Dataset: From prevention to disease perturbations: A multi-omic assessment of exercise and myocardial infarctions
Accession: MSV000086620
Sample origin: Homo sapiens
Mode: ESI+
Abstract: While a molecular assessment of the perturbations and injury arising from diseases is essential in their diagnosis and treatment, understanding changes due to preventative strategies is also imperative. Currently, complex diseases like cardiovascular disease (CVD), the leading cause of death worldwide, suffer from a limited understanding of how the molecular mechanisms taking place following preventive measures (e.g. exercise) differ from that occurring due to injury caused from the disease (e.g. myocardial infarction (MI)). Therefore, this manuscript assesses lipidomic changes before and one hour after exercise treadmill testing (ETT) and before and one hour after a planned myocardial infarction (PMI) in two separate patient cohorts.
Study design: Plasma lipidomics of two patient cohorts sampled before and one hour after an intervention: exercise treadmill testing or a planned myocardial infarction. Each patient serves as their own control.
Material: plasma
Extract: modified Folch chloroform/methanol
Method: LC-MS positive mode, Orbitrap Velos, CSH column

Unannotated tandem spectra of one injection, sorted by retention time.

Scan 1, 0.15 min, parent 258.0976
strong (>30%): 186.1189 240.2555 241.2801 258.0941
medium (5-30%): 58.9870 147.1418 199.0724 213.1891 217.0342 239.2590

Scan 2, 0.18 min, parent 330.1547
strong (>30%): 186.0567 210.9245 244.8785 248.1922 272.0624 272.9695 313.1286
medium (5-30%): 288.8440 292.0264 297.0804

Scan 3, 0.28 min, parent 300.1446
strong (>30%): 283.1588
medium (5-30%): 159.1374 164.9203 166.9231 207.1134 214.9510 240.2700 250.0402 255.1863 264.3008

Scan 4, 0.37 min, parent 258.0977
strong (>30%): 186.1436 240.2822 241.1945
medium (5-30%): 141.1648 152.0973 196.0450 197.8318 212.0691 213.2299 215.1815

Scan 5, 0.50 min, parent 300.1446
strong (>30%): 240.0491 242.0811 282.2543 283.1767
medium (5-30%): 157.0750 211.2217 214.9843 218.1719 238.7838 254.8369

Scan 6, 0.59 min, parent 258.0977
strong (>30%): 198.2051 239.1188 240.1478 241.2252
medium (5-30%): 129.0224 199.2263 200.0682 212.2038 220.0362 229.9727

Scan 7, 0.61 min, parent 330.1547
strong (>30%): 330.1584
medium (5-30%): 186.0995 211.0858 244.8446 254.1245 269.1761 270.1215 312.2717 313.1688
weak (<5%): 248.8968

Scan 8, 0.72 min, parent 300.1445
strong (>30%): 236.1258 283.3196
medium (5-30%): 199.8813 205.1471 215.0909 216.0804 225.2247 242.1544 245.1977 265.0952

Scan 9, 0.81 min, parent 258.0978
strong (>30%): 198.1389 240.2926 241.2387
medium (5-30%): 85.0884 151.0574 171.0824 199.1565 201.0907 216.1605 216.9768

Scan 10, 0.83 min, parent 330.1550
strong (>30%): 186.1834 211.0445 244.9558 270.1308 272.1453 312.2906 313.1109
medium (5-30%): 238.2585 256.2024 298.2604

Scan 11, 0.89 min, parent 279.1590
strong (>30%): 149.0233
medium (5-30%): 229.9243
weak (<5%): 220.9722 239.9211

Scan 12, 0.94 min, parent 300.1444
strong (>30%): 300.1434
medium (5-30%): 283.2711
weak (<5%): 107.9341 109.1250 196.0464 228.2129 240.1829 240.8937 242.0869 258.1819

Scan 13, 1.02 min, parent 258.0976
strong (>30%): 216.2637 239.1837 240.2173 241.2345
medium (5-30%): 148.1391 199.1060 200.1243 212.1292 215.1648 216.9840

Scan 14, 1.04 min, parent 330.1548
strong (>30%): 186.1332 210.9888 244.9551 312.1945
medium (5-30%): 164.9999 248.2291 270.1782 271.0292 272.2773 313.0361

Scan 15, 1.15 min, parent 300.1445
strong (>30%): 300.1444
medium (5-30%): 214.9616 282.2854 283.2245
weak (<5%): 171.1537 254.2669 256.1034 258.1140 264.0268 276.9906

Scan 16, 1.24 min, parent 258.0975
strong (>30%): 240.2464 241.1467
medium (5-30%): 123.1337 151.1098 171.9941 173.0912 195.1569 211.8952 216.9671
weak (<5%): 215.2293

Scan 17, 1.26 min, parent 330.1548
strong (>30%): 145.1466 186.1519 211.0956 258.0742 270.1567 312.0602 313.1790
medium (5-30%): 213.0475 271.1923 295.3399

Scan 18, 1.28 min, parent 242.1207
strong (>30%): 143.0755 156.8981 182.0009 184.1412 198.0902 200.1715 206.2606 224.1675
medium (5-30%): 83.0100 225.1841

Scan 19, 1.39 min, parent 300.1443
strong (>30%): 240.2822 243.1081 281.9489 283.2321
medium (5-30%): 165.0628 227.0536 241.1535 254.9713 256.0276 288.1987

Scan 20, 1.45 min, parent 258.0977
strong (>30%): 63.9207 149.1593 167.9101 199.0390 200.0590 214.0381 215.2231 226.2064 240.1262 241.1949

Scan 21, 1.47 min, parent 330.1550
strong (>30%): 129.0019 186.0398 207.1309 211.0779 244.9189 270.1522 272.1970 273.1987 312.1456 313.0790

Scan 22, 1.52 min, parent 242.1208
strong (>30%): 182.1156 224.1624
medium (5-30%): 157.0140 168.0159 178.0692 183.0323 196.2175 200.0374 210.2565
weak (<5%): 113.0255

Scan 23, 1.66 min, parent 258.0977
strong (>30%): 167.1792 186.0881 187.1662 200.0326 240.1581
medium (5-30%): 174.1098 213.1628 216.9681 227.8987 255.8286

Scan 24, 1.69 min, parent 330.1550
strong (>30%): 186.1094 210.9961 244.8983 272.2654 312.1687 313.1457
medium (5-30%): 129.0925 164.9967 254.0742 270.9686

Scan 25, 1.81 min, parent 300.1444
strong (>30%): 282.1419 283.2188
medium (5-30%): 180.8390 213.1134 239.0564 240.0965 242.1213 272.1302 284.2851 292.8831

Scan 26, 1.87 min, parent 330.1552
strong (>30%): 186.0837 211.0409 244.8820 312.1985 313.2098
medium (5-30%): 253.0916 270.0686 271.1165 273.0801 284.1801

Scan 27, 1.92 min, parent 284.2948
strong (>30%): 266.2711 267.3006 284.2917
medium (5-30%): 199.1410 225.0448
weak (<5%): 140.1110 202.9960 213.1332 223.8740 242.1119

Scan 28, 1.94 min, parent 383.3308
strong (>30%): 365.1847
medium (5-30%): 163.1689 285.0061 295.0958 299.0376 322.9077 324.9322 327.0906 347.9635 366.2654

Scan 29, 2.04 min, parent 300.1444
strong (>30%): 300.1415
medium (5-30%): 282.2650 283.1535
weak (<5%): 128.8697 222.2445 223.1589 255.9063 258.7862 270.1046 272.3349

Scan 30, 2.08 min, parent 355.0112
strong (>30%): 293.0262 294.9558 309.0150 336.9035
medium (5-30%): 247.1426 256.9183 267.0960 296.9424 310.9934 318.9750

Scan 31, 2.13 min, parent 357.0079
strong (>30%): 295.0416 296.8959 310.9740 339.0036
medium (5-30%): 265.2603 283.2242 310.0229 312.1804 313.0169 337.9833

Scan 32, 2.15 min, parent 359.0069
strong (>30%): 296.9449 299.0119 312.9650 341.0667
medium (5-30%): 239.1041 297.9862 312.0124 313.8469 340.1628 342.0831

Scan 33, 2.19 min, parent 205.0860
strong (>30%): 205.0889
medium (5-30%): 106.9637 121.8593

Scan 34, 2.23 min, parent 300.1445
strong (>30%): 283.2747 300.1432
medium (5-30%): 282.1518
weak (<5%): 168.1573 239.9901 242.2132 254.0330 255.2853 256.2182 268.1693

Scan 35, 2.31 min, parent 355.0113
strong (>30%): 323.0844 337.1281
medium (5-30%): 103.0553 227.1261 295.0063 297.1093 308.9959 310.0760 336.1942 338.2350

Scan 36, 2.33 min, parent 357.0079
strong (>30%): 299.3000 311.1147 325.1207 338.2937 339.2599 340.1540 348.7714
medium (5-30%): 257.0594 324.1118 347.9531

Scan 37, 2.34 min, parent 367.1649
strong (>30%): 185.0419 186.0456 203.0526 204.0559 205.0574
medium (5-30%): 164.9202 187.0467 322.0713 322.3125 324.2030

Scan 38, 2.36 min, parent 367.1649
strong (>30%): 349.1690 350.2662
medium (5-30%): 227.0573 241.1542 307.1632 322.0943 323.0005 324.2472 331.3073 335.0912

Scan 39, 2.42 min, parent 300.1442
strong (>30%): 283.1073
medium (5-30%): 199.1082 240.1060 241.2382 254.1812 282.1655
weak (<5%): 200.0513 264.8903 281.2952

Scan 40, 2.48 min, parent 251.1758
strong (>30%): 86.1230 130.0789
medium (5-30%): 58.9057 117.0543 128.9772 175.1900 233.1403
weak (<5%): 193.1596

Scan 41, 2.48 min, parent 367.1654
strong (>30%): 128.9534 164.9204 202.9218
medium (5-30%): 104.9919 149.1333 186.9117 225.0358 268.8945 308.8849 348.2155

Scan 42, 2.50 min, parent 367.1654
strong (>30%): 284.9552 307.1241 309.0416 349.2673
medium (5-30%): 175.1613 227.0275 233.1792 331.2612 348.2036 350.4097

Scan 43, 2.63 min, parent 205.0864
strong (>30%): 149.0972 187.1782 188.1450
medium (5-30%): 133.9766 147.1173 159.1373 163.1792 169.1780 177.1434
weak (<5%): 202.1392

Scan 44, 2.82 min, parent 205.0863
strong (>30%): 149.0714 188.1307
medium (5-30%): 141.0977 145.0796 159.0624 163.1389 187.2256 200.0020
weak (<5%): 81.0301

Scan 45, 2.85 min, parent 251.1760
strong (>30%): 86.1097 117.0811 130.0411 175.1022
medium (5-30%): 59.0913 135.0844 193.1568 233.1034
weak (<5%): 129.0275

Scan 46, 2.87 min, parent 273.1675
strong (>30%): 245.1873 255.2341
medium (5-30%): 173.1105 177.1809 186.1371 200.0534 213.1171 227.2533 231.2679 256.1463

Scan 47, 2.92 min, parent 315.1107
strong (>30%): 243.1985 255.2348 283.1714 297.2379
medium (5-30%): 85.0513 187.1546 256.1994 257.2456 287.1719 298.1803

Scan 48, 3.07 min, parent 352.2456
strong (>30%): 334.2763
medium (5-30%): 194.1789 195.1910 218.2037 224.1573 266.9868 292.2063 293.1103 307.8159 335.2243

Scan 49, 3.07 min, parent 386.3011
strong (>30%): 306.8517 350.2296
medium (5-30%): 128.9737 131.8912 164.9226 304.8625 328.8589 348.2139 358.1465 368.3399

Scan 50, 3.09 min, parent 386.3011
strong (>30%): 368.2888
medium (5-30%): 304.9234 310.3185 327.1350 328.0732 328.7558 340.9959 350.3814 367.4388 369.0874

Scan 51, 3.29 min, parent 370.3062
strong (>30%): 312.2771 334.2349 352.1844 353.3321
medium (5-30%): 135.1059 175.1717 233.2808 260.2569 288.2588 310.3128

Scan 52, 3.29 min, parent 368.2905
strong (>30%): 194.1153 224.1258
medium (5-30%): 128.9535 164.9288 180.0983 254.1367 260.8817 266.8799 332.2189 350.2314

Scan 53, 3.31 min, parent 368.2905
strong (>30%): 194.0858 210.1730 224.1348 268.0828 350.3370 351.3193
medium (5-30%): 309.1040 310.3068 332.2490 333.2124

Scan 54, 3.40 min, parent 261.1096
strong (>30%): 243.2023
medium (5-30%): 158.9756 163.1389 173.1884
weak (<5%): 119.1129 145.1854 161.1275 165.1318 187.1991 201.0989

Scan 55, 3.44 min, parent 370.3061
strong (>30%): 243.3069 244.1834 334.2288 352.1906
medium (5-30%): 161.2062 175.2188 203.2052 215.2673 273.3090 353.2920

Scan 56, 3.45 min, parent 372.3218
strong (>30%): 128.9536 186.0580 334.2344
medium (5-30%): 164.9244 201.2125 300.1771 338.2517

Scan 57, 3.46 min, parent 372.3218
strong (>30%): 286.9101 296.2710 334.2990 354.2282 355.1469 356.1049
medium (5-30%): 228.2155 311.7537 328.3352 336.1907

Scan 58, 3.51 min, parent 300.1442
strong (>30%): 282.2565 283.2261
medium (5-30%): 200.0763 211.9726 240.8313 241.9192 253.7675 256.8683 264.1995 281.0810

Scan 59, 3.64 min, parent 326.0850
strong (>30%): 307.2557 308.2597 309.2385
medium (5-30%): 141.1669 168.1781 170.1696 193.1799 282.1190 290.2243 291.2540

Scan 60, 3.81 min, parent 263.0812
strong (>30%): 245.1150
medium (5-30%): 151.1431 163.1398 165.0956 167.1735 191.2184 217.1366 227.1257
weak (<5%): 132.9977 161.9475

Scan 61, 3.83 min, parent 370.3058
strong (>30%): 334.2232
medium (5-30%): 135.0728 243.1009 244.1846 259.2541 285.1188 287.2435 312.1300 352.1980 353.2412

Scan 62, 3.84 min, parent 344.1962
strong (>30%): 128.9533 199.1322 200.1356 260.8796 262.8969 284.1937 285.2067 303.0614
medium (5-30%): 272.1937 274.1250

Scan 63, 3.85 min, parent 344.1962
strong (>30%): 284.1070 285.2398 286.1969 326.1610 327.2430
medium (5-30%): 182.1987 262.9837 272.2256 287.1083 309.2338

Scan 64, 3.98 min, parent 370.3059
strong (>30%): 314.2595 334.2449 352.1067
medium (5-30%): 135.1373 147.1762 189.2337 203.2080 243.2151 259.2905 313.1342

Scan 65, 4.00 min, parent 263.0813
strong (>30%): 245.2552
medium (5-30%): 95.1240 105.0526 109.1222 164.9687 181.1157 205.1393 217.2185
weak (<5%): 235.2513 246.1707

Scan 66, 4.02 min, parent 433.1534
strong (>30%): 279.0683 320.9388 335.1096 377.0540 415.2951 416.2715
medium (5-30%): 322.9424 396.2248 397.2771 414.4781

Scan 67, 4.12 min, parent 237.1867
strong (>30%): 237.1869
medium (5-30%): 92.0044 166.9573 209.1893

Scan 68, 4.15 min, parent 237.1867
strong (>30%): 86.1154 87.1004

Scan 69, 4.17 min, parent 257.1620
strong (>30%): 159.0607 172.1798 239.0480
medium (5-30%): 131.0891 155.1462 186.7840 197.1029 221.2768 229.1585 240.1702

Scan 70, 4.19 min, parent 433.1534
strong (>30%): 279.0692 320.9406 377.0569
medium (5-30%): 215.1191 223.0692 244.9565 335.1207 397.2490 415.3164 416.2758

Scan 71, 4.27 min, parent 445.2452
strong (>30%): 206.0455 300.1445 445.2414
medium (5-30%): 128.9533 164.9218 171.9610 240.2311 273.1608 341.0208 397.9003

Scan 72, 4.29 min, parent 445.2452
strong (>30%): 429.0580
medium (5-30%): 333.0621 362.9315 385.0367 387.0187 389.1359 401.0981 427.2485 428.2544 436.8484

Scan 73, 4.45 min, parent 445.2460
strong (>30%): 427.2983 429.2429 445.2472
medium (5-30%): 206.1813 307.3768 333.1974 359.9178 362.8699 385.1656 387.0147

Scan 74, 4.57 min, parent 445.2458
strong (>30%): 427.4037 429.0357
medium (5-30%): 165.0908 325.1969 333.3165 359.2492 385.3096 387.2217 389.2776 426.5011

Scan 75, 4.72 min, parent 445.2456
strong (>30%): 128.9536 341.0157 360.2495 389.1359 445.2439
medium (5-30%): 145.1046 164.9207 325.1411 359.0282 385.1809

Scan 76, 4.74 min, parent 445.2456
strong (>30%): 427.2644 429.2039
medium (5-30%): 325.2746 333.2306 341.1388 360.2100 363.1432 385.0528 389.1699 428.2399

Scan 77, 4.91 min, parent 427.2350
strong (>30%): 185.1001 269.2051 315.2267 409.3354 410.2866
medium (5-30%): 129.0505 203.1506 287.1850 297.1074 345.0453

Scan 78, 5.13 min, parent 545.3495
strong (>30%): 249.9557 460.3942 485.2329 486.5440 487.2389 507.4541 509.1487 526.5978 527.4152 536.5890

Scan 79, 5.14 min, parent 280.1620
strong (>30%): 245.2442 263.2375
medium (5-30%): 206.0798 244.2226 262.2970
weak (<5%): 149.0793 165.1590 184.2103 205.0365

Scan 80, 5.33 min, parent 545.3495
strong (>30%): 460.3237 463.0965 478.3594 485.2067 487.2336 488.3207 500.9213 509.1884 526.8495 527.5367

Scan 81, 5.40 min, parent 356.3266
strong (>30%): 318.3856 320.1035 338.2861 339.2811
medium (5-30%): 204.0000 239.2650 267.3068 269.2162 296.0442 349.3160

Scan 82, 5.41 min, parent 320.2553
strong (>30%): 263.0335 264.0494
medium (5-30%): 301.2622 302.2663

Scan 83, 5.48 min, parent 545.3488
strong (>30%): 444.5464 485.1373 486.8455 487.8230 527.3474 528.3635
medium (5-30%): 284.2659 314.2717 455.3555 536.0766

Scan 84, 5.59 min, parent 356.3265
strong (>30%): 296.1458 296.9312 318.3036 338.3097 339.2863
medium (5-30%): 198.1184 270.7513 283.2302 324.2733 340.1183

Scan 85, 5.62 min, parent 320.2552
strong (>30%): 263.0676 264.0388

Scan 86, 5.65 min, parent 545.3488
strong (>30%): 184.2012 487.4174 509.2627 526.4598 527.3890
medium (5-30%): 320.3492 422.8419 443.1808 460.1932 536.5875

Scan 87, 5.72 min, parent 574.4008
strong (>30%): 556.4539 557.5208
medium (5-30%): 488.3389 555.5671
weak (<5%): 416.2151 487.3133 514.2906 538.3094

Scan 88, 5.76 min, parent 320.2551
strong (>30%): 263.0186 263.9921

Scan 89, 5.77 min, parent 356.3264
strong (>30%): 256.2232 296.2768 297.2982 318.1787 338.2219 339.2448
medium (5-30%): 269.1298 272.2173 286.1983 340.0041

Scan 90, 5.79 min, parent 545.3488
strong (>30%): 266.1359 487.1587 526.2855
medium (5-30%): 467.3919 475.1894 482.2198 513.9042 515.6970 527.2726 543.1437

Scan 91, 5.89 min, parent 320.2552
strong (>30%): 263.0140
medium (5-30%): 263.9957
weak (<5%): 302.2809

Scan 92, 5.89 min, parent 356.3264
strong (>30%): 171.8632 283.1871 298.9215 318.1889 338.2804
medium (5-30%): 241.2374 256.0226 269.0574 272.1711 297.1940

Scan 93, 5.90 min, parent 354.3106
strong (>30%): 103.0955 267.2236 296.2223 318.2712 336.3403
medium (5-30%): 170.0488 280.2371 284.2221 319.3894 335.1753

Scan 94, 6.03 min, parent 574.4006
strong (>30%): 481.0045
medium (5-30%): 472.5299 481.9743 487.3726 488.4335 516.3680 538.2085 555.6991 556.5019 565.3040

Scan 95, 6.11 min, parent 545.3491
strong (>30%): 266.1360 483.1894 484.1938
medium (5-30%): 164.9210 167.9788 184.0729 220.1311 227.0831 321.9926 493.1033

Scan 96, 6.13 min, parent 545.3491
strong (>30%): 266.1795 318.2713 460.2498 483.2698 484.2076 526.3596 527.4453
medium (5-30%): 184.1828 248.1288 485.2310

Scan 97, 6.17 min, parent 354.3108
strong (>30%): 103.1437 296.2006 308.2772 318.2689 336.3511
medium (5-30%): 116.1003 253.9413 280.2965 335.3314 337.2830

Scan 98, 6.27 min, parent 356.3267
strong (>30%): 320.2552
medium (5-30%): 229.8356 267.9992 269.6989 278.7310 300.1448 339.2384

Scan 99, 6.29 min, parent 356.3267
strong (>30%): 320.2200 338.1788 339.2748
medium (5-30%): 227.2237 266.1750 297.2747 298.1099 299.1208 300.2233 337.1783

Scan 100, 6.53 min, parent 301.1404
strong (>30%): 265.2548 282.2853 283.2273
medium (5-30%): 185.0707 245.0930 247.2579 284.2642
weak (<5%): 213.0249 240.1449 266.2525
